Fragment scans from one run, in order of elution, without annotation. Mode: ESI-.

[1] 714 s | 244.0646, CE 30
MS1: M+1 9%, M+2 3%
ABUNDANT [above 20% of base peak]	100.9324,115.9195,158.9747,184.0428
LESS ABUNDANT [5-20%]	166.0326,217.9002
LOW ABUNDANCE [below 5%]	116.9275,132.9227,185.9110

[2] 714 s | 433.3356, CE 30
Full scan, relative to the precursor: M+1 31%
ABUNDANT [above 20% of base peak]	283.2639,304.2335,331.2681,351.2556

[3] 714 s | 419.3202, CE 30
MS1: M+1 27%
ABUNDANT [above 20% of base peak]	85.9281,86.8925,101.0896,119.9460,255.2327,306.2281,381.9393

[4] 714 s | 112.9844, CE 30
ABUNDANT [above 20% of base peak]	74.0806,77.9381,86.9091,87.0708,92.9636,95.0492,104.0314,105.9773

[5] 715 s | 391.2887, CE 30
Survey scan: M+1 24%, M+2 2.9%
ABUNDANT [above 20% of base peak]	331.2667
LESS ABUNDANT [5-20%]	71.0159,72.4619,76.5780,86.2516,99.5937,132.1118,143.7853,220.3574,315.6225

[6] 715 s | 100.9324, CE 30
ABUNDANT [above 20% of base peak]	99.9246,100.9324
LOW ABUNDANCE [below 5%]	99.9042,100.9119

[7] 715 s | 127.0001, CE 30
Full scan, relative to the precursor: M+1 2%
ABUNDANT [above 20% of base peak]	72.8608,75.0556,77.4055,80.2940,90.7539,106.2194,114.7899,117.5155

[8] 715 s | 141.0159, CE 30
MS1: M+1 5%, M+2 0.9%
ABUNDANT [above 20% of base peak]	97.3116,128.2524

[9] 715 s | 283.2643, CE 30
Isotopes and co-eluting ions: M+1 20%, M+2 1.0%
ABUNDANT [above 20% of base peak]	283.2643
LOW ABUNDANCE [below 5%]	70.8142,213.0668

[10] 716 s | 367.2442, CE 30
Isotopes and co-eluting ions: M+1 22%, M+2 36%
ABUNDANT [above 20% of base peak]	213.1544
LESS ABUNDANT [5-20%]	299.1997,304.2402

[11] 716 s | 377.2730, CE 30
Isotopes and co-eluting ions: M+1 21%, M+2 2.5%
ABUNDANT [above 20% of base peak]	94.9222,157.7924,187.7346,207.6153,219.3951,284.4879

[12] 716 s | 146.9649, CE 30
ABUNDANT [above 20% of base peak]	71.8179,83.8880

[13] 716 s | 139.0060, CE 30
ABUNDANT [above 20% of base peak]	96.9589,139.0059

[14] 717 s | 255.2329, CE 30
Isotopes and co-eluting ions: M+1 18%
ABUNDANT [above 20% of base peak]	255.2330
LOW ABUNDANCE [below 5%]	255.1699,255.2833,255.2978

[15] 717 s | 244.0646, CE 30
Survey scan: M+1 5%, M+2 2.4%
ABUNDANT [above 20% of base peak]	100.9324,115.9195,158.9745,184.0427
LESS ABUNDANT [5-20%]	166.0322,217.9006
LOW ABUNDANCE [below 5%]	185.9110

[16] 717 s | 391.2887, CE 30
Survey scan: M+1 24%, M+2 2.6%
ABUNDANT [above 20% of base peak]	331.2682
LESS ABUNDANT [5-20%]	71.0599,71.9396,304.2450

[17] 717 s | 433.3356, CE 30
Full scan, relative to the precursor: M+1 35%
ABUNDANT [above 20% of base peak]	235.7991,267.0306,283.2650,304.2566,331.2675,373.3147

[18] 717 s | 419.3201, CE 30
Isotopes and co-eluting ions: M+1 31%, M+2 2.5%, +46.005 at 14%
ABUNDANT [above 20% of base peak]	83.0697,87.0081,139.9111,150.1168,191.9594,255.2325,258.9615

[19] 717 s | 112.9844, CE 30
ABUNDANT [above 20% of base peak]	76.2705,84.0969

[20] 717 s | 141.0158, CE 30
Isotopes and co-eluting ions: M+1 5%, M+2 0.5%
ABUNDANT [above 20% of base peak]	79.3574,79.3625,116.4076

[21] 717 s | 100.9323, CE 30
ABUNDANT [above 20% of base peak]	99.9246,100.9324

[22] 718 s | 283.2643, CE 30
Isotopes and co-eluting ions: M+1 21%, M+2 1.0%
ABUNDANT [above 20% of base peak]	283.2643
LOW ABUNDANCE [below 5%]	283.1656,283.3232,283.3394

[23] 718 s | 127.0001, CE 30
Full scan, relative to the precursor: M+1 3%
ABUNDANT [above 20% of base peak]	71.8668,75.7812,75.9598,77.7757,79.5198,91.3773,94.1807

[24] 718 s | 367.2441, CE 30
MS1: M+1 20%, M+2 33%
ABUNDANT [above 20% of base peak]	215.4959
LESS ABUNDANT [5-20%]	102.4198,356.3430

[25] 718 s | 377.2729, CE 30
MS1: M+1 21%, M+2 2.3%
ABUNDANT [above 20% of base peak]	213.1472,213.1721
LESS ABUNDANT [5-20%]	156.1849,304.2601

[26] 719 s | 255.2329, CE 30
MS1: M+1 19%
ABUNDANT [above 20% of base peak]	255.2329
LOW ABUNDANCE [below 5%]	255.1684,255.3150

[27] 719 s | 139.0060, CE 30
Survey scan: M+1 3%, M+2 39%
ABUNDANT [above 20% of base peak]	96.9589,139.0058

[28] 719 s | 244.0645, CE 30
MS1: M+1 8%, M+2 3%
ABUNDANT [above 20% of base peak]	100.9324,115.9196,158.9746,184.0428
LESS ABUNDANT [5-20%]	166.0323,217.9004
LOW ABUNDANCE [below 5%]	116.9277,185.9099

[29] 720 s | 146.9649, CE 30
ABUNDANT [above 20% of base peak]	83.6093,86.6450,92.3848

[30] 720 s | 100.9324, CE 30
ABUNDANT [above 20% of base peak]	99.9246,100.9324

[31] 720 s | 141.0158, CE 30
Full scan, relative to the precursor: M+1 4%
ABUNDANT [above 20% of base peak]	73.8581,92.6060,101.0458

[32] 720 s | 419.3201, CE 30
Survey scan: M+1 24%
ABUNDANT [above 20% of base peak]	147.0090,209.8465,220.6566

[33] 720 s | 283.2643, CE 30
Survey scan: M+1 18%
ABUNDANT [above 20% of base peak]	283.2643
LOW ABUNDANCE [below 5%]	283.1683,283.3237,283.3388

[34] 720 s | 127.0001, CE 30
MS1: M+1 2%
ABUNDANT [above 20% of base peak]	70.5933,70.8165,93.4246,104.1648

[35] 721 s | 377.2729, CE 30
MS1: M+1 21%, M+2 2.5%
ABUNDANT [above 20% of base peak]	214.2688
LESS ABUNDANT [5-20%]	72.9049,167.0620,278.3253

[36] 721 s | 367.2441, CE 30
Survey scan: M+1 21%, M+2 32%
ABUNDANT [above 20% of base peak]	213.1616
LESS ABUNDANT [5-20%]	85.9241,238.7884,304.2472

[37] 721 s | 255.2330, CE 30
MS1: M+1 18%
ABUNDANT [above 20% of base peak]	255.2329
LOW ABUNDANCE [below 5%]	213.4465

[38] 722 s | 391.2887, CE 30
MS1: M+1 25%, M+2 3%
ABUNDANT [above 20% of base peak]	331.2660
LESS ABUNDANT [5-20%]	123.4713,124.8564,135.5613,185.5650,219.3912,219.4109

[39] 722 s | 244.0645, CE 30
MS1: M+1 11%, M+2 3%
ABUNDANT [above 20% of base peak]	100.9323,115.9195,158.9745,184.0429
LESS ABUNDANT [5-20%]	166.0325,217.9008
LOW ABUNDANCE [below 5%]	116.9273,132.9222,185.9107

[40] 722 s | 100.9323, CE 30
ABUNDANT [above 20% of base peak]	100.9323
LOW ABUNDANCE [below 5%]	83.9296

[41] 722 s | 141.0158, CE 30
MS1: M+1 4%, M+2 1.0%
ABUNDANT [above 20% of base peak]	73.3777,86.0387,124.1775

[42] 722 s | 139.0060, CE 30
ABUNDANT [above 20% of base peak]	96.9589,139.0060

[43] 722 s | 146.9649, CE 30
ABUNDANT [above 20% of base peak]	116.9351,137.2188

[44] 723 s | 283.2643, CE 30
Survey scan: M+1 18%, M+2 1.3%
ABUNDANT [above 20% of base peak]	283.2643
LOW ABUNDANCE [below 5%]	70.8141

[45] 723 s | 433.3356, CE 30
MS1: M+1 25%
ABUNDANT [above 20% of base peak]	164.9493,331.2661,351.2509,373.3156

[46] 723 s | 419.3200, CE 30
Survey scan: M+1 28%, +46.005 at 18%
ABUNDANT [above 20% of base peak]	103.0726,113.0589,255.2316,306.1917,346.6959

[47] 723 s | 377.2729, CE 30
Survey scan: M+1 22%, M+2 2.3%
ABUNDANT [above 20% of base peak]	213.0703
LESS ABUNDANT [5-20%]	92.3109,102.3632,118.1408,335.6093,343.3301

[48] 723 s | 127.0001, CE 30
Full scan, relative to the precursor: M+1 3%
ABUNDANT [above 20% of base peak]	80.4009

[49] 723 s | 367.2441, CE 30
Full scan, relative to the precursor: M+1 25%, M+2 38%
ABUNDANT [above 20% of base peak]	70.2235,89.4843,121.2400,170.6811,198.3548,202.9871,284.2725

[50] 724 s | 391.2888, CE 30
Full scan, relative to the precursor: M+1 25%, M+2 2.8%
ABUNDANT [above 20% of base peak]	216.2221,331.2680
LESS ABUNDANT [5-20%]	161.8983,185.0958,189.2399

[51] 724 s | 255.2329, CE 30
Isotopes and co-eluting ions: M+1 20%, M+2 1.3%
ABUNDANT [above 20% of base peak]	255.2329
LOW ABUNDANCE [below 5%]	255.1515,255.2838,255.2966

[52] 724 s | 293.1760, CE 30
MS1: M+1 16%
ABUNDANT [above 20% of base peak]	220.1464,221.1545,236.1052,293.1779
LESS ABUNDANT [5-20%]	96.9591,193.1597
LOW ABUNDANCE [below 5%]	71.0123,192.1153,221.1751,249.1869

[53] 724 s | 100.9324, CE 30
ABUNDANT [above 20% of base peak]	99.9246,100.9324

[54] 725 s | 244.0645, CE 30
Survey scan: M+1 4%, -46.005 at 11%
ABUNDANT [above 20% of base peak]	100.9323,115.9195,158.9747,184.0428
LESS ABUNDANT [5-20%]	166.0321,217.9012
LOW ABUNDANCE [below 5%]	116.9276,185.9098

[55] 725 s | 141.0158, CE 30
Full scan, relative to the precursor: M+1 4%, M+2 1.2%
ABUNDANT [above 20% of base peak]	129.3260,136.7929

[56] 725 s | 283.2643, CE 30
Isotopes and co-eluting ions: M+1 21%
ABUNDANT [above 20% of base peak]	283.2643
LOW ABUNDANCE [below 5%]	70.8142

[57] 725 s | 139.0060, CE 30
ABUNDANT [above 20% of base peak]	96.9589,139.0059

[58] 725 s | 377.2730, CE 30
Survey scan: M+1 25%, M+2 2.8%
ABUNDANT [above 20% of base peak]	213.5856
LESS ABUNDANT [5-20%]	111.4271,135.7697,155.1358

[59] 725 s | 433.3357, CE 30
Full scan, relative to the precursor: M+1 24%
ABUNDANT [above 20% of base peak]	89.6699,217.6285,217.6503,331.2670

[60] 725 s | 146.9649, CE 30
ABUNDANT [above 20% of base peak]	81.0087,92.8963,111.9028

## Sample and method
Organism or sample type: Homo sapiens
Acquired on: Thermo Q Exactive HF hybrid Orbitrap
Run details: treatment: fatty acid supplementation; method: reversed phase C18, negative mode; material: iPSC-derived cardiomyocytes; mass range: lowmz; genotype: wild type; time: 12 days
Study: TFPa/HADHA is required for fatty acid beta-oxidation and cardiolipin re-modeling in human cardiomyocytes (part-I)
